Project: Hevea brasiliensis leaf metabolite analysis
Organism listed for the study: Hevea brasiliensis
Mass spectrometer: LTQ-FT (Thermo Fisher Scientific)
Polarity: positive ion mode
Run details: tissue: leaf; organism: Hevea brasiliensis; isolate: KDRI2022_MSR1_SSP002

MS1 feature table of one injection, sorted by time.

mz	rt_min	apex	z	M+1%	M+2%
308.019	9.56	1.1e4	-	-	-
308.015	9.56	9.3e3	-	-	-
256.041	9.56	8.8e3	-	-	-
308.523	9.56	6.9e3	-	-	-
811.906	9.56	5.7e3	-	-	-
429.026	9.59	2.7e4	-	-	-
621.053	9.59	2.5e4	-	-	-
829.046	9.59	2.5e4	-	-	-
423.008	9.59	1.7e4	-	-	-
571.046	9.59	1.5e4	-	-	-
637.018	9.59	1.3e4	-	-	-
906.430	9.59	8.5e3	2	110	-
309.998	9.63	3.3e4	1	15	36
261.093	9.63	5.4e3	-	-	-
332.127	9.66	1.1e4	-	-	-
661.114	9.66	1.1e4	-	-	-
332.131	9.66	6.4e3	-	-	-
469.354	9.68	1.4e4	-	-	-
453.122	9.68	1.0e4	-	-	-
304.641	9.68	7.8e3	2	61	-
753.067	9.68	6.7e3	-	-	-
381.036	9.68	5.8e3	-	-	-
261.090	9.68	5.3e3	-	-	-
261.095	9.70	1.8e4	-	-	-
469.086	9.70	5.4e3	-	-	-
307.083	9.81	6.5e3	-	-	-
288.104	9.81	5.4e3	-	-	-
311.995	9.83	9.7e3	-	-	-
249.206	9.83	8.3e3	-	-	-
491.336	9.86	5.4e3	-	-	-
613.160	9.89	6.1e3	-	-	-
309.999	9.94	2.2e4	-	-	-
380.032	9.99	2.8e4	-	-	-
288.106	9.99	1.5e4	-	-	-
469.354	10.07	1.1e4	-	-	-
379.039	10.07	9.6e3	-	-	-
236.184	10.10	7.5e3	-	-	-
266.233	10.12	5.6e3	-	-	-
304.634	10.15	6.5e3	-	-	-
379.039	10.18	1.5e4	-	-	-
304.641	10.18	8.4e3	-	-	-
1123.647	10.21	5.4e3	-	-	-
439.179	10.34	6.8e3	-	-	-
501.149	10.34	5.5e3	-	-	-
272.111	10.34	5.4e3	-	-	-
607.266	10.37	1.5e4	-	-	-
631.263	10.37	8.2e3	-	-	-
843.456	10.37	8.2e3	1	53	-
381.036	10.37	6.6e3	-	-	-
491.336	10.37	6.2e3	1	38	-
236.184	10.45	6.9e3	-	-	-
379.039	10.53	1.7e4	1	8	-
311.995	10.53	1.2e4	-	-	-
378.040	10.53	1.2e4	1	12	39
249.206	10.53	9.4e3	-	-	-
812.993	10.53	6.3e3	-	-	-
818.984	10.53	5.9e3	-	-	-
610.298	10.53	5.8e3	-	-	-
810.439	10.53	5.3e3	1	36	-
377.042	10.55	2.1e4	-	-	-
469.354	10.55	1.3e4	-	-	-
553.262	10.58	8.9e3	-	-	-
304.634	10.58	6.2e3	2	60	-
540.613	10.58	5.9e3	-	-	-
380.032	10.64	2.6e4	1	23	-
379.039	10.64	1.5e4	-	-	-
814.989	10.64	1.0e4	-	-	-
304.641	10.64	7.8e3	-	-	-
816.987	10.66	1.2e4	-	-	-
309.998	10.74	2.5e4	-	-	-
271.188	10.83	1.4e4	1	17	-
309.998	11.02	2.5e4	-	-	-
380.032	11.04	2.8e4	-	-	-
379.039	11.04	1.3e4	-	-	-
304.634	11.07	5.5e3	-	-	-
249.207	11.12	5.6e3	-	-	-
266.233	11.12	5.4e3	-	-	-
469.354	11.23	1.1e4	-	-	-
308.001	11.26	2.8e4	1	15	-
380.032	11.37	2.9e4	1	17	-
271.188	11.37	1.4e4	-	-	-
249.206	11.37	7.6e3	-	-	-
304.641	11.37	7.0e3	-	-	-
377.042	11.39	1.7e4	-	-	-
379.039	11.39	1.2e4	-	-	-
380.032	11.58	2.5e4	-	-	-
381.036	11.69	7.1e3	-	-	-
491.336	11.69	5.4e3	-	-	-
377.042	11.72	2.0e4	-	-	-
469.354	11.72	1.4e4	-	-	-
304.641	11.72	7.3e3	-	-	-
304.634	11.72	6.1e3	-	-	-
236.185	11.75	6.8e3	-	-	-
843.455	11.85	9.6e3	-	-	-
249.206	11.96	6.3e3	-	-	-
309.998	12.07	3.4e4	1	12	-
380.032	12.07	2.9e4	-	-	-
304.641	12.07	8.3e3	-	-	-
249.206	12.07	7.3e3	-	-	-
379.039	12.09	1.4e4	-	-	-
